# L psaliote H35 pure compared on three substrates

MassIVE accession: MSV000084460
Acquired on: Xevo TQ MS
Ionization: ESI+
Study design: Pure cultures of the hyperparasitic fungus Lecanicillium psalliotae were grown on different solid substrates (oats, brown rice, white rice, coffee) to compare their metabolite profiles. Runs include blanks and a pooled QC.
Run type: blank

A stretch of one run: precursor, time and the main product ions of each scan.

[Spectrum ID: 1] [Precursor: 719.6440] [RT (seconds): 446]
| MZ | norm. int. |
| :--- | :--- |
| 308.295 | 71 |
| 373.291 | 48 |
| 381.299 | 97 |
| 465.372 | 49 |
| 577.516 | 999 |
| 577.547 | 164 |
| 578.496 | 112 |
| 578.523 | 580 |
| 579.517 | 104 |

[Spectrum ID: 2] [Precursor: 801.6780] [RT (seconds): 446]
| MZ | norm. int. |
| :--- | :--- |
| 184.076 | 194 |
| 505.356 | 216 |
| 505.393 | 71 |
| 533.449 | 88 |
| 545.346 | 138 |
| 546.358 | 87 |
| 599.004 | 76 |
| 603.518 | 226 |
| 613.486 | 161 |
| 621.484 | 999 |
| 683.305 | 144 |
| 745.480 | 760 |
| 745.506 | 171 |
| 783.566 | 87 |

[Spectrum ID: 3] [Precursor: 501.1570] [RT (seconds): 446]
| MZ | norm. int. |
| :--- | :--- |
| 127.009 | 407 |
| 219.067 | 368 |
| 281.043 | 581 |
| 281.060 | 492 |
| 282.052 | 703 |
| 283.055 | 814 |
| 299.056 | 999 |
| 315.190 | 389 |
| 341.020 | 518 |
| 387.176 | 666 |
| 456.213 | 740 |
| 463.299 | 426 |
| 470.371 | 426 |
| 482.374 | 537 |

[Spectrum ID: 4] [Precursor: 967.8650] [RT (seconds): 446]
| MZ | norm. int. |
| :--- | :--- |
| 275.201 | 305 |
| 335.153 | 619 |
| 353.233 | 340 |
| 417.126 | 295 |
| 671.492 | 365 |
| 685.446 | 442 |
| 687.463 | 313 |
| 689.485 | 415 |
| 798.574 | 255 |
| 879.620 | 862 |
| 880.627 | 679 |
| 949.698 | 999 |
| 950.724 | 460 |
| 965.699 | 270 |

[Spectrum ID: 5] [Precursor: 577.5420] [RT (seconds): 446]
| MZ | norm. int. |
| :--- | :--- |
| 125.127 | 154 |
| 188.102 | 452 |
| 236.236 | 171 |
| 247.241 | 632 |
| 266.996 | 179 |
| 322.308 | 700 |
| 343.075 | 188 |
| 388.253 | 205 |
| 408.770 | 162 |
| 409.793 | 171 |
| 425.278 | 171 |
| 529.544 | 341 |
| 549.398 | 179 |
| 577.546 | 999 |

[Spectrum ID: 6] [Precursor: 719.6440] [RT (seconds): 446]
| MZ | norm. int. |
| :--- | :--- |
| 262.236 | 76 |
| 273.244 | 96 |
| 273.320 | 45 |
| 353.274 | 46 |
| 381.297 | 58 |
| 577.516 | 999 |
| 577.557 | 43 |
| 578.522 | 734 |
| 579.518 | 147 |
| 579.540 | 52 |
| 675.453 | 39 |

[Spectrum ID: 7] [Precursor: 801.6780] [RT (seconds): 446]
| MZ | norm. int. |
| :--- | :--- |
| 86.095 | 56 |
| 106.066 | 72 |
| 146.980 | 61 |
| 262.251 | 243 |
| 326.199 | 96 |
| 505.342 | 82 |
| 545.347 | 78 |
| 599.497 | 88 |
| 613.481 | 72 |
| 617.519 | 70 |
| 621.485 | 999 |
| 713.522 | 56 |
| 745.442 | 124 |
| 745.476 | 553 |

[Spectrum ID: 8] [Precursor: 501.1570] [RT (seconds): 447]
| MZ | norm. int. |
| :--- | :--- |
| 121.061 | 116 |
| 166.063 | 189 |
| 186.134 | 140 |
| 221.088 | 140 |
| 231.148 | 92 |
| 245.232 | 305 |
| 281.048 | 999 |
| 326.972 | 257 |
| 342.016 | 110 |
| 374.160 | 281 |
| 444.361 | 104 |
| 455.305 | 195 |
| 465.373 | 104 |
| 484.335 | 116 |

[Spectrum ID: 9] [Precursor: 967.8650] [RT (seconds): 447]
| MZ | norm. int. |
| :--- | :--- |
| 259.196 | 411 |
| 655.463 | 555 |
| 669.493 | 503 |
| 671.479 | 495 |
| 671.499 | 457 |
| 672.487 | 405 |
| 685.446 | 540 |
| 687.482 | 545 |
| 838.633 | 435 |
| 861.630 | 999 |
| 878.624 | 435 |
| 879.641 | 969 |
| 880.646 | 674 |
| 950.729 | 429 |

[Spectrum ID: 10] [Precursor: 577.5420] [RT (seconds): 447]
| MZ | norm. int. |
| :--- | :--- |
| 69.073 | 194 |
| 93.075 | 139 |
| 121.106 | 79 |
| 133.084 | 87 |
| 179.178 | 79 |
| 185.088 | 264 |
| 221.110 | 125 |
| 247.243 | 505 |
| 262.250 | 83 |
| 265.256 | 97 |
| 321.213 | 93 |
| 405.120 | 393 |
| 567.748 | 495 |
| 577.539 | 999 |

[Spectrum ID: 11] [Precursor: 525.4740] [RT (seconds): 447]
| MZ | norm. int. |
| :--- | :--- |
| 133.085 | 298 |
| 133.120 | 462 |
| 163.143 | 477 |
| 173.134 | 596 |
| 219.133 | 313 |
| 223.158 | 701 |
| 241.197 | 462 |
| 299.274 | 358 |
| 300.277 | 328 |
| 303.136 | 328 |
| 471.294 | 999 |
| 481.193 | 611 |
| 483.177 | 581 |
| 507.457 | 316 |

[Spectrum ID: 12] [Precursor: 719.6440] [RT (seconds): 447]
| MZ | norm. int. |
| :--- | :--- |
| 313.278 | 47 |
| 340.285 | 27 |
| 381.303 | 75 |
| 397.290 | 38 |
| 577.519 | 999 |
| 577.581 | 30 |
| 578.525 | 456 |
| 579.515 | 64 |

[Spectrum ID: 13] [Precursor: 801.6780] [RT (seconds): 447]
| MZ | norm. int. |
| :--- | :--- |
| 71.071 | 50 |
| 95.083 | 58 |
| 147.122 | 73 |
| 184.074 | 264 |
| 313.261 | 60 |
| 319.222 | 65 |
| 502.365 | 110 |
| 505.348 | 187 |
| 546.355 | 57 |
| 613.479 | 84 |
| 616.535 | 65 |
| 621.485 | 999 |
| 745.475 | 730 |
| 783.603 | 101 |

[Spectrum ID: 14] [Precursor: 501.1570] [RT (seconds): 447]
| MZ | norm. int. |
| :--- | :--- |
| 135.116 | 133 |
| 141.067 | 155 |
| 163.114 | 276 |
| 190.170 | 448 |
| 217.171 | 215 |
| 241.183 | 181 |
| 266.176 | 155 |
| 281.043 | 966 |
| 327.961 | 258 |
| 341.019 | 190 |
| 344.217 | 293 |
| 366.146 | 198 |
| 391.958 | 508 |
| 425.158 | 999 |

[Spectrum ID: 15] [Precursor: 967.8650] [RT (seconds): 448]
| MZ | norm. int. |
| :--- | :--- |
| 352.213 | 856 |
| 505.298 | 428 |
| 669.446 | 789 |
| 681.476 | 714 |
| 687.470 | 446 |
| 689.502 | 647 |
| 710.516 | 462 |
| 742.509 | 983 |
| 814.597 | 428 |
| 879.634 | 489 |
| 880.642 | 823 |
| 881.642 | 697 |
| 949.715 | 999 |
| 965.697 | 874 |

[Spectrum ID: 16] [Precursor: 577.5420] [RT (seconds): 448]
| MZ | norm. int. |
| :--- | :--- |
| 69.069 | 548 |
| 79.052 | 347 |
| 81.066 | 353 |
| 123.913 | 392 |
| 161.135 | 999 |
| 165.161 | 490 |
| 192.095 | 411 |
| 266.214 | 666 |
| 266.255 | 411 |
| 277.139 | 411 |
| 405.104 | 509 |
| 406.117 | 705 |
| 503.356 | 353 |
| 521.307 | 372 |

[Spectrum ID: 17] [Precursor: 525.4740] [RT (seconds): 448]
| MZ | norm. int. |
| :--- | :--- |
| 107.052 | 55 |
| 131.087 | 68 |
| 133.086 | 72 |
| 205.159 | 61 |
| 313.162 | 90 |
| 327.286 | 97 |
| 361.312 | 84 |
| 371.798 | 50 |
| 413.331 | 59 |
| 466.438 | 51 |
| 483.190 | 48 |
| 489.430 | 127 |
| 507.444 | 60 |
| 525.473 | 999 |

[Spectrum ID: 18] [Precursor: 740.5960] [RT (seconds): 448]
| MZ | norm. int. |
| :--- | :--- |
| 120.966 | 10 |
| 123.115 | 14 |
| 306.279 | 19 |
| 337.276 | 17 |
| 599.501 | 999 |
| 600.506 | 423 |
| 601.515 | 114 |
| 602.513 | 15 |

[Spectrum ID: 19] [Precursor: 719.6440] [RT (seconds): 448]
| MZ | norm. int. |
| :--- | :--- |
| 117.069 | 120 |
| 117.084 | 72 |
| 381.295 | 167 |
| 429.305 | 94 |
| 577.516 | 999 |
| 578.520 | 619 |
| 579.523 | 147 |
| 705.613 | 54 |
| 719.646 | 84 |

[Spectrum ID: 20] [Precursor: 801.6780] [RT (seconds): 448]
| MZ | norm. int. |
| :--- | :--- |
| 80.049 | 66 |
| 184.076 | 468 |
| 493.389 | 89 |
| 545.350 | 84 |
| 599.516 | 185 |
| 614.479 | 63 |
| 621.484 | 999 |
| 621.528 | 59 |
| 621.594 | 61 |
| 719.562 | 82 |
| 745.473 | 586 |
| 761.555 | 60 |
| 783.564 | 95 |
| 785.607 | 63 |

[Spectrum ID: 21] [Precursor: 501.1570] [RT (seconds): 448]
| MZ | norm. int. |
| :--- | :--- |
| 73.049 | 218 |
| 233.232 | 208 |
| 243.214 | 211 |
| 261.028 | 408 |
| 281.042 | 778 |
| 281.058 | 999 |
| 282.061 | 211 |
| 308.258 | 183 |
| 326.966 | 239 |
| 329.140 | 465 |
| 341.022 | 183 |
| 415.034 | 398 |
| 415.065 | 519 |
| 416.021 | 338 |

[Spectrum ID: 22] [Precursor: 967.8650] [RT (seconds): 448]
| MZ | norm. int. |
| :--- | :--- |
| 495.238 | 377 |
| 517.368 | 328 |
| 563.349 | 337 |
| 656.505 | 243 |
| 671.513 | 348 |
| 685.459 | 564 |
| 689.463 | 486 |
| 785.550 | 272 |
| 797.597 | 239 |
| 851.620 | 349 |
| 879.630 | 999 |
| 879.662 | 293 |
| 949.690 | 329 |
| 950.741 | 273 |

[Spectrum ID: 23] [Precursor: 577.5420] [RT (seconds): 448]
| MZ | norm. int. |
| :--- | :--- |
| 109.097 | 711 |
| 123.118 | 999 |
| 127.113 | 875 |
| 247.241 | 383 |
| 282.049 | 492 |
| 295.238 | 856 |
| 302.219 | 547 |
| 309.029 | 802 |
| 345.272 | 419 |
| 355.068 | 875 |
| 356.071 | 401 |
| 535.450 | 765 |
| 559.399 | 364 |
| 562.549 | 383 |

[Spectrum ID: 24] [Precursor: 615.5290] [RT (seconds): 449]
| MZ | norm. int. |
| :--- | :--- |
| 79.054 | 370 |
| 163.145 | 567 |
| 261.222 | 378 |
| 262.249 | 378 |
| 265.170 | 740 |
| 277.219 | 999 |
| 297.238 | 636 |
| 339.284 | 858 |
| 340.284 | 520 |
| 351.264 | 537 |
| 415.257 | 677 |
| 597.485 | 459 |
| 600.564 | 386 |
| 601.548 | 393 |

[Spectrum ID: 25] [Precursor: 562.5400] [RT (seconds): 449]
| MZ | norm. int. |
| :--- | :--- |
| 131.086 | 21 |
| 254.321 | 22 |
| 282.278 | 999 |
| 282.308 | 20 |
| 283.283 | 147 |
| 284.261 | 19 |
| 300.290 | 377 |
| 301.289 | 118 |
| 301.308 | 20 |
| 301.830 | 21 |
| 318.231 | 23 |
| 441.804 | 18 |
| 525.470 | 24 |
| 543.482 | 40 |

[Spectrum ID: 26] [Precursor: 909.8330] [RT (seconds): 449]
| MZ | norm. int. |
| :--- | :--- |
| 261.221 | 489 |
| 292.186 | 898 |
| 337.277 | 406 |
| 521.443 | 406 |
| 539.433 | 476 |
| 610.439 | 484 |
| 611.459 | 620 |
| 614.491 | 585 |
| 615.499 | 648 |
| 629.473 | 546 |
| 631.489 | 999 |
| 633.507 | 657 |
| 892.758 | 531 |
| 893.718 | 710 |

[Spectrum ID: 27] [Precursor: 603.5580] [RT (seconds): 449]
| MZ | norm. int. |
| :--- | :--- |
| 95.087 | 420 |
| 149.133 | 373 |
| 177.133 | 613 |
| 207.069 | 371 |
| 265.256 | 611 |
| 288.202 | 400 |
| 409.151 | 439 |
| 419.216 | 533 |
| 439.194 | 586 |
| 453.340 | 813 |
| 523.292 | 400 |
| 546.496 | 999 |
| 567.477 | 360 |
| 568.415 | 439 |

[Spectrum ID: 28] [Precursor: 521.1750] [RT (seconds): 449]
| MZ | norm. int. |
| :--- | :--- |
| 71.087 | 435 |
| 119.091 | 306 |
| 145.097 | 352 |
| 223.061 | 376 |
| 265.253 | 999 |
| 281.042 | 647 |
| 281.066 | 400 |
| 282.052 | 435 |
| 283.055 | 658 |
| 293.281 | 376 |
| 326.978 | 317 |
| 353.163 | 306 |
| 446.342 | 341 |
| 467.239 | 329 |

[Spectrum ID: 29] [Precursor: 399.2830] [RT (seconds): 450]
| MZ | norm. int. |
| :--- | :--- |
| 119.087 | 268 |
| 147.110 | 333 |
| 149.098 | 120 |
| 188.153 | 167 |
| 244.216 | 999 |
| 247.095 | 194 |
| 257.071 | 185 |
| 283.265 | 398 |
| 285.143 | 157 |
| 341.173 | 120 |
| 347.260 | 120 |
| 353.263 | 120 |

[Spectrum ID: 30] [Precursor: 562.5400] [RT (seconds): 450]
| MZ | norm. int. |
| :--- | :--- |
| 62.061 | 25 |
| 189.167 | 32 |
| 282.279 | 999 |
| 283.273 | 167 |
| 283.292 | 80 |
| 284.288 | 16 |
| 300.287 | 342 |
| 300.310 | 40 |
| 301.299 | 43 |
| 308.302 | 30 |
| 324.282 | 19 |
| 367.794 | 21 |
| 526.475 | 24 |
| 543.478 | 21 |

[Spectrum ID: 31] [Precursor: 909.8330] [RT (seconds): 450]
| MZ | norm. int. |
| :--- | :--- |
| 95.081 | 611 |
| 243.211 | 389 |
| 283.264 | 927 |
| 307.234 | 327 |
| 353.272 | 297 |
| 515.407 | 476 |
| 597.471 | 434 |
| 611.458 | 420 |
| 613.485 | 999 |
| 615.499 | 963 |
| 629.473 | 407 |
| 631.496 | 951 |
| 837.707 | 408 |
| 891.720 | 358 |

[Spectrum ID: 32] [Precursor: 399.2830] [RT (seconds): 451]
| MZ | norm. int. |
| :--- | :--- |
| 95.084 | 493 |
| 139.045 | 437 |
| 149.091 | 312 |
| 175.146 | 999 |
| 189.162 | 310 |
| 193.060 | 396 |
| 261.216 | 333 |
| 267.987 | 538 |
| 274.815 | 645 |
| 283.258 | 437 |
| 288.284 | 437 |
| 296.293 | 354 |
| 327.202 | 271 |
| 331.244 | 270 |

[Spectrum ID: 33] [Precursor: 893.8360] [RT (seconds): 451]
| MZ | norm. int. |
| :--- | :--- |
| 145.098 | 261 |
| 150.141 | 194 |
| 269.339 | 190 |
| 575.471 | 194 |
| 595.426 | 251 |
| 597.493 | 212 |
| 613.436 | 361 |
| 613.491 | 353 |
| 615.397 | 219 |
| 615.453 | 999 |
| 615.497 | 255 |
| 616.454 | 355 |
| 781.636 | 276 |
| 807.647 | 190 |

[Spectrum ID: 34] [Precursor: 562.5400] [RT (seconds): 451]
| MZ | norm. int. |
| :--- | :--- |
| 62.060 | 18 |
| 244.216 | 22 |
| 282.280 | 999 |
| 283.258 | 27 |
| 283.280 | 134 |
| 283.293 | 53 |
| 284.284 | 26 |
| 300.288 | 239 |
| 301.283 | 16 |
| 301.300 | 45 |
| 525.458 | 18 |
| 526.486 | 19 |
| 543.484 | 17 |
| 544.498 | 12 |

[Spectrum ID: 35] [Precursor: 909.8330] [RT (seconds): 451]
| MZ | norm. int. |
| :--- | :--- |
| 133.102 | 792 |
| 182.156 | 908 |
| 279.222 | 475 |
| 283.263 | 950 |
| 284.262 | 530 |
| 461.357 | 506 |
| 581.448 | 427 |
| 613.484 | 464 |
| 615.483 | 646 |
| 629.467 | 590 |
| 631.490 | 999 |
| 891.711 | 634 |
| 894.698 | 479 |
| 907.690 | 494 |

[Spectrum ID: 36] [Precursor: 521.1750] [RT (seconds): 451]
| MZ | norm. int. |
| :--- | :--- |
| 133.086 | 999 |
| 281.045 | 398 |
| 281.062 | 344 |
| 282.058 | 282 |
| 282.243 | 623 |
| 283.051 | 672 |
| 284.060 | 564 |
| 318.251 | 316 |
| 407.325 | 257 |
| 416.037 | 416 |
| 417.022 | 356 |
| 440.159 | 257 |
| 478.168 | 257 |
| 481.411 | 297 |

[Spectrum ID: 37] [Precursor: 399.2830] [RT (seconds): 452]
| MZ | norm. int. |
| :--- | :--- |
| 131.088 | 999 |
| 177.114 | 675 |
| 204.187 | 351 |
| 237.192 | 972 |
| 283.260 | 405 |
| 290.293 | 378 |
| 296.128 | 432 |
| 326.979 | 540 |
| 331.209 | 810 |
| 349.148 | 675 |

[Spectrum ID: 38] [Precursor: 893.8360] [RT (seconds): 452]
| MZ | norm. int. |
| :--- | :--- |
| 109.103 | 725 |
| 131.092 | 648 |
| 163.147 | 521 |
| 255.209 | 831 |
| 301.212 | 481 |
| 336.205 | 611 |
| 499.377 | 953 |
| 596.478 | 937 |
| 611.430 | 502 |
| 611.475 | 797 |
| 613.482 | 750 |
| 614.480 | 456 |
| 616.468 | 999 |
| 617.461 | 578 |

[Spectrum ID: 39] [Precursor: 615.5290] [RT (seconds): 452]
| MZ | norm. int. |
| :--- | :--- |
| 119.088 | 363 |
| 149.134 | 215 |
| 159.115 | 462 |
| 163.148 | 341 |
| 243.209 | 220 |
| 245.222 | 202 |
| 277.221 | 696 |
| 322.243 | 202 |
| 339.290 | 999 |
| 358.063 | 229 |
| 521.323 | 265 |
| 541.464 | 310 |
| 597.482 | 236 |
| 598.478 | 217 |

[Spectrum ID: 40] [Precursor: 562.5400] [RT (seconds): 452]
| MZ | norm. int. |
| :--- | :--- |
| 62.061 | 13 |
| 282.279 | 999 |
| 283.280 | 250 |
| 300.291 | 283 |
| 301.293 | 38 |
| 306.279 | 12 |
| 441.802 | 12 |
| 543.485 | 15 |

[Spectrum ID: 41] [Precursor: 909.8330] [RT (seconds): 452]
| MZ | norm. int. |
| :--- | :--- |
| 81.073 | 474 |
| 273.190 | 414 |
| 283.266 | 609 |
| 353.266 | 508 |
| 485.340 | 624 |
| 502.318 | 999 |
| 595.469 | 425 |
| 609.428 | 497 |
| 613.469 | 533 |
| 615.486 | 387 |
| 631.491 | 556 |
| 738.540 | 414 |
| 891.995 | 464 |
| 893.714 | 723 |

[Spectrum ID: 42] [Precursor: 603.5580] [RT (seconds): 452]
| MZ | norm. int. |
| :--- | :--- |
| 81.069 | 319 |
| 91.053 | 317 |
| 135.126 | 890 |
| 149.125 | 250 |
| 180.188 | 305 |
| 236.235 | 361 |
| 247.244 | 986 |
| 264.158 | 291 |
| 265.255 | 999 |
| 350.274 | 333 |
| 385.378 | 278 |
| 496.235 | 319 |
| 551.328 | 305 |
| 563.487 | 388 |

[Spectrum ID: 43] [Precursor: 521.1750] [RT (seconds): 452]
| MZ | norm. int. |
| :--- | :--- |
| 147.064 | 531 |
| 207.032 | 966 |
| 208.031 | 422 |
| 223.070 | 830 |
| 281.048 | 966 |
| 282.049 | 432 |
| 282.197 | 803 |
| 283.045 | 999 |
| 297.070 | 395 |
| 327.968 | 449 |
| 361.299 | 612 |
| 377.322 | 381 |
| 416.045 | 503 |
| 493.163 | 463 |

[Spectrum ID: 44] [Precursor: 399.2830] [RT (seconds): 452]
| MZ | norm. int. |
| :--- | :--- |
| 174.999 | 325 |
| 197.121 | 999 |
| 262.219 | 372 |
| 283.117 | 395 |
| 283.269 | 465 |
| 290.290 | 372 |
| 316.301 | 488 |
| 327.210 | 674 |
| 355.192 | 441 |
| 357.240 | 372 |

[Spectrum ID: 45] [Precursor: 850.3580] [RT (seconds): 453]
| MZ | norm. int. |
| :--- | :--- |
| 147.063 | 80 |
| 207.031 | 85 |
| 223.066 | 78 |
| 267.001 | 266 |
| 281.051 | 362 |
| 282.052 | 85 |
| 341.014 | 360 |
| 342.014 | 154 |
| 343.015 | 74 |
| 355.070 | 999 |
| 356.070 | 307 |
| 357.062 | 167 |
| 429.087 | 139 |
| 430.086 | 92 |

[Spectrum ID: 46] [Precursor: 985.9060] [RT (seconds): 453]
| MZ | norm. int. |
| :--- | :--- |
| 278.224 | 330 |
| 310.294 | 999 |
| 317.201 | 456 |
| 449.300 | 260 |
| 501.374 | 283 |
| 645.432 | 330 |
| 655.494 | 393 |
| 689.546 | 299 |
| 713.491 | 268 |
| 772.566 | 543 |
| 896.802 | 307 |
| 897.638 | 393 |
| 983.743 | 283 |
| 985.910 | 265 |

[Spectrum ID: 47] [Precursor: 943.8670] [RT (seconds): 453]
| MZ | norm. int. |
| :--- | :--- |
| 337.285 | 466 |
| 613.487 | 999 |
| 615.505 | 785 |
| 617.498 | 515 |
| 629.465 | 425 |
| 663.447 | 638 |
| 687.465 | 691 |
| 687.649 | 417 |
| 751.467 | 484 |
| 766.536 | 534 |
| 836.622 | 490 |
| 846.046 | 453 |
| 854.603 | 563 |
| 941.699 | 913 |

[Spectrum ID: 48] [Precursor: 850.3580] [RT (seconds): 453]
| MZ | norm. int. |
| :--- | :--- |
| 207.031 | 126 |
| 243.215 | 73 |
| 266.999 | 594 |
| 281.051 | 525 |
| 282.050 | 136 |
| 341.019 | 638 |
| 342.012 | 103 |
| 355.070 | 999 |
| 356.070 | 504 |
| 357.068 | 151 |
| 371.099 | 93 |
| 429.078 | 106 |
| 429.101 | 145 |
| 430.089 | 111 |

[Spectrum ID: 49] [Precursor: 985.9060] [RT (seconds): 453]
| MZ | norm. int. |
| :--- | :--- |
| 317.254 | 298 |
| 319.224 | 432 |
| 335.219 | 485 |
| 487.346 | 280 |
| 655.492 | 999 |
| 681.450 | 345 |
| 688.519 | 588 |
| 689.529 | 251 |
| 702.482 | 255 |
| 703.479 | 385 |
| 895.634 | 327 |
| 897.653 | 431 |
| 900.631 | 295 |
| 983.748 | 345 |

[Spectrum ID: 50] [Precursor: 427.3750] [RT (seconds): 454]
| MZ | norm. int. |
| :--- | :--- |
| 109.099 | 217 |
| 121.105 | 252 |
| 135.111 | 290 |
| 135.118 | 954 |
| 136.128 | 303 |
| 189.157 | 303 |
| 191.175 | 999 |
| 191.184 | 591 |
| 203.178 | 469 |
| 217.191 | 360 |
| 246.233 | 234 |
| 409.383 | 400 |
| 410.371 | 341 |
| 410.390 | 443 |

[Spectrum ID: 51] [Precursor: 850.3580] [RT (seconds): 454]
| MZ | norm. int. |
| :--- | :--- |
| 207.030 | 141 |
| 266.998 | 297 |
| 281.052 | 339 |
| 282.051 | 84 |
| 341.018 | 572 |
| 342.017 | 148 |
| 355.069 | 999 |
| 356.070 | 331 |
| 357.070 | 146 |
| 371.098 | 143 |
| 415.041 | 199 |
| 429.088 | 339 |
| 430.090 | 87 |
| 445.121 | 96 |

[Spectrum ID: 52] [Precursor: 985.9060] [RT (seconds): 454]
| MZ | norm. int. |
| :--- | :--- |
| 95.090 | 239 |
| 383.252 | 218 |
| 655.490 | 627 |
| 673.474 | 999 |
| 687.494 | 707 |
| 687.518 | 230 |
| 689.533 | 936 |
| 701.456 | 289 |
| 815.533 | 563 |
| 855.618 | 246 |
| 896.605 | 662 |
| 897.638 | 709 |
| 962.271 | 204 |
| 983.741 | 634 |

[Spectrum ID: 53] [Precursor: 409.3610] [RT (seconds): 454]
| MZ | norm. int. |
| :--- | :--- |
| 95.092 | 488 |
| 107.083 | 616 |
| 137.141 | 464 |
| 149.136 | 410 |
| 177.159 | 441 |
| 187.152 | 476 |
| 189.164 | 732 |
| 191.178 | 999 |
| 203.180 | 968 |
| 217.198 | 952 |
| 227.184 | 464 |
| 231.199 | 534 |
| 285.254 | 685 |
| 354.328 | 418 |

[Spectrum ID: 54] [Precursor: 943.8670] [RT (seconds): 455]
| MZ | norm. int. |
| :--- | :--- |
| 105.069 | 227 |
| 228.134 | 324 |
| 491.377 | 407 |
| 599.503 | 403 |
| 611.471 | 343 |
| 613.486 | 999 |
| 614.480 | 429 |
| 615.502 | 776 |
| 617.508 | 239 |
| 629.475 | 309 |
| 689.484 | 257 |
| 830.627 | 559 |
| 854.636 | 351 |
| 858.634 | 362 |

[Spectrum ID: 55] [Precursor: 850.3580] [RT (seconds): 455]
| MZ | norm. int. |
| :--- | :--- |
| 73.047 | 113 |
| 207.033 | 77 |
| 223.063 | 120 |
| 267.000 | 194 |
| 267.997 | 126 |
| 281.052 | 311 |
| 341.018 | 541 |
| 342.024 | 155 |
| 343.018 | 74 |
| 355.068 | 999 |
| 356.069 | 386 |
| 357.064 | 158 |
| 371.099 | 162 |
| 429.090 | 304 |

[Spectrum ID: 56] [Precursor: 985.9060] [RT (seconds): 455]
| MZ | norm. int. |
| :--- | :--- |
| 149.027 | 362 |
| 353.269 | 713 |
| 492.259 | 755 |
| 529.290 | 323 |
| 653.485 | 999 |
| 687.513 | 545 |
| 688.531 | 684 |
| 689.527 | 325 |
| 702.798 | 590 |
| 724.540 | 441 |
| 745.525 | 330 |
| 898.616 | 859 |
| 983.709 | 323 |
| 983.744 | 323 |

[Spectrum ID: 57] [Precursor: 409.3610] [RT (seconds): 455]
| MZ | norm. int. |
| :--- | :--- |
| 109.103 | 777 |
| 119.083 | 448 |
| 123.119 | 593 |
| 131.087 | 435 |
| 133.101 | 425 |
| 149.131 | 999 |
| 161.132 | 495 |
| 163.143 | 706 |
| 165.166 | 405 |
| 175.140 | 969 |
| 189.166 | 672 |
| 191.181 | 554 |
| 257.224 | 850 |
| 297.254 | 455 |

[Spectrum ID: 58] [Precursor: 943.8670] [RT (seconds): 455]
| MZ | norm. int. |
| :--- | :--- |
| 353.221 | 293 |
| 353.279 | 391 |
| 531.414 | 420 |
| 598.488 | 304 |
| 611.471 | 458 |
| 613.477 | 999 |
| 615.495 | 512 |
| 617.509 | 258 |
| 629.487 | 571 |
| 631.490 | 305 |
| 647.477 | 379 |
| 687.483 | 612 |
| 854.618 | 262 |
| 943.868 | 296 |

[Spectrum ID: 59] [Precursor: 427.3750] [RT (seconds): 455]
| MZ | norm. int. |
| :--- | :--- |
| 107.085 | 195 |
| 109.100 | 392 |
| 121.104 | 397 |
| 135.119 | 319 |
| 187.104 | 424 |
| 191.178 | 999 |
| 193.188 | 183 |
| 203.177 | 196 |
| 215.183 | 169 |
| 217.197 | 251 |
| 219.219 | 210 |
| 341.017 | 319 |
| 371.333 | 196 |
| 409.377 | 264 |

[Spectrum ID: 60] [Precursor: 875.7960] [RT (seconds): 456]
| MZ | norm. int. |
| :--- | :--- |
| 319.218 | 170 |
| 563.339 | 184 |
| 579.411 | 179 |
| 579.441 | 508 |
| 580.440 | 215 |
| 581.453 | 999 |
| 582.448 | 187 |
| 595.461 | 317 |
| 596.436 | 184 |
| 597.439 | 812 |
| 597.466 | 404 |
| 598.455 | 372 |
| 599.464 | 230 |
| 858.701 | 199 |

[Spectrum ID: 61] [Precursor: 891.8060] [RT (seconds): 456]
| MZ | norm. int. |
| :--- | :--- |
| 149.140 | 226 |
| 199.150 | 341 |
| 263.235 | 231 |
| 335.224 | 436 |
| 375.284 | 231 |
| 381.255 | 336 |
| 409.335 | 231 |
| 595.434 | 782 |
| 612.453 | 457 |
| 613.431 | 251 |
| 615.457 | 999 |
| 615.484 | 303 |
| 713.512 | 396 |
| 779.603 | 491 |

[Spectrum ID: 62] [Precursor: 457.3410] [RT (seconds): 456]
| MZ | norm. int. |
| :--- | :--- |
| 133.082 | 617 |
| 238.973 | 308 |
| 285.096 | 793 |
| 307.104 | 397 |
| 311.107 | 999 |
| 328.955 | 411 |
| 363.168 | 735 |
| 385.142 | 764 |
| 403.202 | 441 |
| 411.156 | 547 |
| 411.177 | 276 |
| 412.162 | 265 |
| 416.038 | 969 |
| 419.040 | 397 |

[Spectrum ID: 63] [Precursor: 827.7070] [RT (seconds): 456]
| MZ | norm. int. |
| :--- | :--- |
| 232.069 | 999 |
| 250.033 | 393 |
| 262.255 | 500 |
| 263.108 | 553 |
| 290.132 | 428 |
| 367.267 | 714 |
| 407.143 | 821 |
| 516.370 | 464 |
| 639.523 | 428 |
| 642.530 | 517 |
| 665.601 | 500 |
| 739.509 | 547 |
| 811.576 | 630 |
| 812.601 | 482 |

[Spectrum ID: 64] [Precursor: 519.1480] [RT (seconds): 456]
| MZ | norm. int. |
| :--- | :--- |
| 73.047 | 102 |
| 147.064 | 190 |
| 149.051 | 124 |
| 207.026 | 120 |
| 222.088 | 103 |
| 223.059 | 155 |
| 262.930 | 146 |
| 281.053 | 999 |
| 282.051 | 89 |
| 283.039 | 100 |
| 326.962 | 267 |
| 341.010 | 150 |
| 415.034 | 167 |
| 416.035 | 112 |

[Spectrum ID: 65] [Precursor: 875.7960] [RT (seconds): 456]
| MZ | norm. int. |
| :--- | :--- |
| 301.212 | 130 |
| 313.274 | 241 |
| 315.231 | 121 |
| 319.222 | 439 |
| 579.437 | 937 |
| 580.446 | 414 |
| 581.453 | 999 |
| 595.453 | 257 |
| 597.445 | 919 |
| 598.435 | 131 |
| 598.458 | 175 |
| 599.466 | 287 |
| 858.680 | 122 |
| 871.440 | 168 |

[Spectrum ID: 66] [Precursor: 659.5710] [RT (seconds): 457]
| MZ | norm. int. |
| :--- | :--- |
| 319.221 | 342 |
| 321.239 | 999 |
| 375.254 | 749 |
| 377.263 | 364 |

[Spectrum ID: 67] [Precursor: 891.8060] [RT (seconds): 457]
| MZ | norm. int. |
| :--- | :--- |
| 251.186 | 686 |
| 300.244 | 396 |
| 593.460 | 384 |
| 596.478 | 556 |
| 597.484 | 767 |
| 611.442 | 560 |
| 612.470 | 597 |
| 613.388 | 402 |
| 613.451 | 999 |
| 613.491 | 558 |
| 615.453 | 603 |
| 824.657 | 467 |
| 835.978 | 425 |
| 875.724 | 467 |

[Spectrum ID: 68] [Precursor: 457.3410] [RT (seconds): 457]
| MZ | norm. int. |
| :--- | :--- |
| 94.026 | 349 |
| 136.079 | 349 |
| 155.069 | 481 |
| 176.114 | 466 |
| 200.118 | 407 |
| 285.081 | 999 |
| 285.102 | 370 |
| 286.103 | 495 |
| 330.255 | 582 |
| 340.918 | 291 |
| 385.138 | 495 |
| 411.155 | 684 |
| 415.374 | 422 |
| 416.039 | 408 |

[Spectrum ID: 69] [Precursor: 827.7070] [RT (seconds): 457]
| MZ | norm. int. |
| :--- | :--- |
| 339.292 | 303 |
| 445.209 | 776 |
| 489.342 | 285 |
| 531.367 | 910 |
| 539.375 | 330 |
| 582.465 | 999 |
| 615.418 | 455 |
| 640.490 | 321 |
| 663.327 | 517 |
| 690.910 | 562 |
| 693.523 | 392 |
| 739.504 | 410 |
| 809.588 | 348 |
| 811.615 | 571 |

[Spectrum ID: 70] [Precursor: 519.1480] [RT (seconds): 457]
| MZ | norm. int. |
| :--- | :--- |
| 73.046 | 90 |
| 147.066 | 123 |
| 221.080 | 130 |
| 223.062 | 107 |
| 281.050 | 999 |
| 282.042 | 233 |
| 282.060 | 97 |
| 283.037 | 203 |
| 326.961 | 173 |
| 327.970 | 75 |
| 341.005 | 90 |
| 341.026 | 124 |
| 415.039 | 170 |
| 416.037 | 136 |

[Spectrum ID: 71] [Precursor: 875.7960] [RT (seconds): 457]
| MZ | norm. int. |
| :--- | :--- |
| 319.222 | 256 |
| 579.437 | 999 |
| 580.413 | 471 |
| 580.446 | 317 |
| 581.443 | 992 |
| 581.471 | 431 |
| 582.454 | 412 |
| 595.433 | 162 |
| 597.433 | 485 |
| 597.458 | 970 |
| 598.461 | 703 |
| 599.472 | 224 |
| 599.497 | 177 |
| 859.693 | 139 |

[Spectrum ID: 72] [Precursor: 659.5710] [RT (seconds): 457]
| MZ | norm. int. |
| :--- | :--- |
| 95.080 | 248 |
| 319.227 | 376 |
| 321.223 | 269 |
| 321.241 | 999 |
| 375.242 | 245 |

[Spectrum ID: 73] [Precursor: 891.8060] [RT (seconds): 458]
| MZ | norm. int. |
| :--- | :--- |
| 121.065 | 160 |
| 277.217 | 200 |
| 311.264 | 193 |
| 537.421 | 159 |
| 579.444 | 231 |
| 597.454 | 155 |
| 609.442 | 234 |
| 611.463 | 999 |
| 614.484 | 181 |
| 615.463 | 365 |
| 615.498 | 161 |
| 637.469 | 167 |
| 715.542 | 175 |
| 875.627 | 200 |

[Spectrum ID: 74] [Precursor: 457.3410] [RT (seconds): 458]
| MZ | norm. int. |
| :--- | :--- |
| 89.062 | 358 |
| 145.098 | 175 |
| 285.102 | 378 |
| 285.771 | 223 |
| 299.183 | 136 |
| 311.110 | 272 |
| 337.175 | 377 |
| 337.191 | 386 |
| 359.169 | 184 |
| 363.169 | 291 |
| 400.803 | 204 |
| 411.160 | 999 |
| 411.991 | 417 |
| 415.047 | 146 |

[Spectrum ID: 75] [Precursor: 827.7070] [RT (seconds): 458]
| MZ | norm. int. |
| :--- | :--- |
| 201.000 | 322 |
| 227.126 | 477 |
| 253.146 | 366 |
| 531.384 | 744 |
| 620.474 | 399 |
| 631.513 | 333 |
| 640.499 | 571 |
| 642.514 | 644 |
| 647.607 | 422 |
| 647.718 | 999 |
| 709.501 | 610 |
| 731.144 | 366 |
| 809.596 | 722 |
| 811.679 | 355 |

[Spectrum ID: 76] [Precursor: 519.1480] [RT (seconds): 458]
| MZ | norm. int. |
| :--- | :--- |
| 147.065 | 103 |
| 207.032 | 50 |
| 221.086 | 87 |
| 221.152 | 51 |
| 223.079 | 66 |
| 265.015 | 49 |
| 281.048 | 999 |
| 282.052 | 308 |
| 283.045 | 85 |
| 300.056 | 55 |
| 327.971 | 59 |
| 401.986 | 53 |
| 415.039 | 229 |
| 416.039 | 51 |

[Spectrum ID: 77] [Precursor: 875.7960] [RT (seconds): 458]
| MZ | norm. int. |
| :--- | :--- |
| 301.213 | 175 |
| 319.226 | 250 |
| 542.427 | 131 |
| 579.435 | 775 |
| 580.436 | 250 |
| 581.457 | 634 |
| 582.440 | 149 |
| 582.464 | 255 |
| 595.424 | 199 |
| 595.468 | 267 |
| 597.432 | 213 |
| 597.457 | 999 |
| 598.443 | 297 |
| 599.456 | 188 |

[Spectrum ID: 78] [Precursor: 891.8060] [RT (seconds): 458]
| MZ | norm. int. |
| :--- | :--- |
| 241.173 | 209 |
| 243.209 | 214 |
| 254.200 | 186 |
| 429.341 | 191 |
| 526.374 | 177 |
| 591.371 | 177 |
| 596.495 | 274 |
| 611.434 | 177 |
| 612.488 | 438 |
| 613.447 | 999 |
| 615.468 | 791 |
| 675.533 | 177 |
| 694.546 | 218 |
| 872.669 | 344 |

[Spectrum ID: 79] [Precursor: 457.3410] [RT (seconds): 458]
| MZ | norm. int. |
| :--- | :--- |
| 149.069 | 105 |
| 249.159 | 181 |
| 285.074 | 142 |
| 285.094 | 999 |
| 287.099 | 170 |
| 289.125 | 129 |
| 308.121 | 175 |
| 311.226 | 392 |
| 311.349 | 363 |
| 312.126 | 164 |
| 383.278 | 105 |
| 383.324 | 152 |
| 416.042 | 99 |
| 416.097 | 99 |

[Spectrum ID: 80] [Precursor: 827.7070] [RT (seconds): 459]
| MZ | norm. int. |
| :--- | :--- |
| 157.105 | 316 |
| 369.172 | 285 |
| 516.307 | 275 |
| 546.407 | 418 |
| 547.397 | 388 |
| 613.473 | 561 |
| 641.498 | 388 |
| 646.622 | 275 |
| 647.612 | 510 |
| 648.618 | 347 |
| 650.612 | 275 |
| 784.429 | 999 |
| 809.474 | 347 |
| 810.621 | 438 |

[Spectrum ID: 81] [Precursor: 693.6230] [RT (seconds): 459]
| MZ | norm. int. |
| :--- | :--- |
| 81.070 | 172 |
| 157.878 | 215 |
| 234.033 | 199 |
| 309.100 | 312 |
| 381.322 | 193 |
| 435.233 | 424 |
| 513.334 | 177 |
| 537.167 | 704 |
| 551.502 | 178 |
| 552.480 | 475 |
| 552.506 | 258 |
| 630.861 | 322 |
| 654.479 | 188 |
| 655.427 | 999 |

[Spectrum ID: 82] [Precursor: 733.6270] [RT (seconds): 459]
| MZ | norm. int. |
| :--- | :--- |
| 80.056 | 452 |
| 311.186 | 397 |
| 428.307 | 999 |
| 451.308 | 493 |
| 491.371 | 356 |
| 504.285 | 465 |
| 657.466 | 493 |
| 657.520 | 411 |
| 673.531 | 534 |
| 674.545 | 849 |
| 688.505 | 383 |
| 714.486 | 342 |
| 719.532 | 452 |
| 721.771 | 438 |

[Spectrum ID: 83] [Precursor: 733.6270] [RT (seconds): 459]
| MZ | norm. int. |
| :--- | :--- |
| 97.095 | 567 |
| 155.073 | 648 |
| 172.135 | 567 |
| 351.211 | 999 |
| 353.264 | 756 |
| 359.291 | 999 |
| 413.820 | 864 |
| 416.272 | 864 |
| 437.360 | 648 |
| 448.310 | 891 |
| 477.293 | 729 |
| 498.377 | 567 |
| 578.512 | 540 |
| 673.530 | 888 |

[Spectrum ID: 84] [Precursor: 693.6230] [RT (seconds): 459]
| MZ | norm. int. |
| :--- | :--- |
| 179.138 | 137 |
| 241.039 | 84 |
| 314.299 | 180 |
| 435.280 | 165 |
| 551.503 | 762 |
| 552.494 | 213 |
| 552.518 | 325 |
| 553.514 | 124 |
| 601.536 | 80 |
| 619.520 | 134 |
| 647.242 | 107 |
| 655.428 | 999 |
| 656.439 | 196 |
| 677.448 | 164 |

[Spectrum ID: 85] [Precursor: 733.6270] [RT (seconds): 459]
| MZ | norm. int. |
| :--- | :--- |
| 89.060 | 924 |
| 89.086 | 186 |
| 120.973 | 253 |
| 353.274 | 999 |
| 354.264 | 179 |
| 391.300 | 245 |
| 451.303 | 302 |
| 474.383 | 206 |
| 479.353 | 226 |
| 483.346 | 188 |
| 549.340 | 405 |
| 613.492 | 245 |
| 619.508 | 273 |
| 673.534 | 320 |

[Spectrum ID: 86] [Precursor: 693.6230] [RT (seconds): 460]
| MZ | norm. int. |
| :--- | :--- |
| 151.146 | 105 |
| 243.301 | 126 |
| 353.210 | 118 |
| 521.147 | 92 |
| 551.505 | 957 |
| 552.504 | 545 |
| 582.449 | 96 |
| 591.501 | 148 |
| 596.561 | 96 |
| 634.460 | 105 |
| 653.566 | 135 |
| 655.433 | 999 |
| 656.438 | 126 |
| 678.618 | 126 |

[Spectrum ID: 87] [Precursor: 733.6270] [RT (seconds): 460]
| MZ | norm. int. |
| :--- | :--- |
| 131.084 | 319 |
| 133.085 | 577 |
| 270.207 | 257 |
| 284.123 | 319 |
| 287.256 | 288 |
| 353.256 | 504 |
| 451.299 | 566 |
| 457.102 | 288 |
| 459.287 | 937 |
| 474.392 | 669 |
| 673.513 | 282 |
| 673.551 | 999 |
| 674.526 | 402 |
| 716.528 | 247 |

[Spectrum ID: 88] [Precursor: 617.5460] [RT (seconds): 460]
| MZ | norm. int. |
| :--- | :--- |
| 120.090 | 999 |
| 232.821 | 555 |
| 261.220 | 749 |
| 265.256 | 525 |
| 279.233 | 655 |
| 313.928 | 686 |
| 329.289 | 404 |
| 335.254 | 424 |
| 339.289 | 959 |
| 341.299 | 535 |
| 347.986 | 646 |
| 407.807 | 464 |
| 526.473 | 498 |
| 599.509 | 845 |

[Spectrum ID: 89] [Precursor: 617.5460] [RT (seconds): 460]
| MZ | norm. int. |
| :--- | :--- |
| 67.053 | 783 |
| 69.068 | 567 |
| 81.070 | 877 |
| 121.104 | 999 |
| 149.133 | 608 |
| 163.157 | 648 |
| 193.113 | 634 |
| 263.240 | 540 |
| 339.287 | 678 |
| 339.308 | 653 |
| 357.070 | 891 |
| 518.705 | 540 |
| 599.486 | 776 |
| 602.513 | 945 |

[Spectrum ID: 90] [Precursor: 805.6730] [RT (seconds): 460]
| MZ | norm. int. |
| :--- | :--- |
| 510.373 | 150 |
| 517.738 | 126 |
| 523.318 | 663 |
| 524.336 | 258 |
| 600.506 | 143 |
| 617.512 | 137 |
| 621.486 | 916 |
| 622.480 | 263 |
| 622.504 | 260 |
| 745.475 | 999 |
| 745.526 | 166 |
| 746.465 | 519 |
| 746.510 | 171 |
| 786.579 | 126 |

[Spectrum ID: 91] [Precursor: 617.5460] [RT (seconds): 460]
| MZ | norm. int. |
| :--- | :--- |
| 69.074 | 521 |
| 79.057 | 622 |
| 81.073 | 590 |
| 117.069 | 695 |
| 159.118 | 527 |
| 217.204 | 695 |
| 257.226 | 506 |
| 279.232 | 906 |
| 313.275 | 542 |
| 335.279 | 581 |
| 339.289 | 527 |
| 561.441 | 527 |
| 599.491 | 999 |
| 599.520 | 758 |
